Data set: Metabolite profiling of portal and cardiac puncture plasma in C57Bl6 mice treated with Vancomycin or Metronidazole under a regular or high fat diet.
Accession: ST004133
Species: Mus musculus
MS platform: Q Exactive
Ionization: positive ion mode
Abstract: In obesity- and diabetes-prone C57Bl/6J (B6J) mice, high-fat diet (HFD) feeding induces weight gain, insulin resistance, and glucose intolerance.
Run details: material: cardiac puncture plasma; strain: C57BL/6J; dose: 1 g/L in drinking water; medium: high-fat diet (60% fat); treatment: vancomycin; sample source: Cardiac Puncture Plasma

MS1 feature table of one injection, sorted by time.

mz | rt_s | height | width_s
101.115 | 21 | 2.8e5 | 1
153.137 | 21 | 1.7e5 | 1
197.200 | 21 | 3.2e6 | 1
141.138 | 21 | 1.5e6 | 2
240.241 | 21 | 1.4e6 | 2
242.257 | 21 | 1.3e6 | 2
212.211 | 21 | 6.2e5 | 2
129.146 | 21 | 5.7e5 | 1
186.195 | 21 | 4.6e5 | 2
184.180 | 21 | 4.6e5 | 1
216.242 | 21 | 4.5e5 | 1
156.149 | 21 | 3.5e5 | 1
187.216 | 21 | 3.2e5 | 2
188.211 | 21 | 3.1e5 | 2
758.561 | 21 | 1.7e5 | 3
144.137 | 21 | 1.3e6 | 3
199.216 | 21 | 1.2e6 | 2
117.138 | 21 | 9.3e5 | 2
118.122 | 21 | 8.3e5 | 2
111.091 | 21 | 7.0e5 | 1
87.091 | 21 | 4.7e5 | 1
157.169 | 21 | 4.2e5 | 1
118.064 | 21 | 3.9e5 | 3
130.158 | 21 | 3.7e5 | 2
88.075 | 21 | 3.0e5 | 2
212.073 | 21 | 2.8e5 | 4
101.119 | 21 | 2.8e5 | 2
90.091 | 21 | 2.7e5 | 2
104.106 | 21 | 2.5e5 | 2
146.153 | 21 | 2.4e5 | 2
244.273 | 21 | 2.3e5 | 1
187.179 | 21 | 2.3e5 | 2
172.188 | 21 | 2.1e5 | 2
284.204 | 22 | 6.0e5 | 5
240.179 | 22 | 1.1e6 | 11
86.096 | 22 | 4.3e5 | 1
116.106 | 22 | 2.6e5 | 5
328.230 | 22 | 2.1e5 | 4
135.101 | 23 | 4.0e5 | 65
163.132 | 24 | 9.1e5 | 11
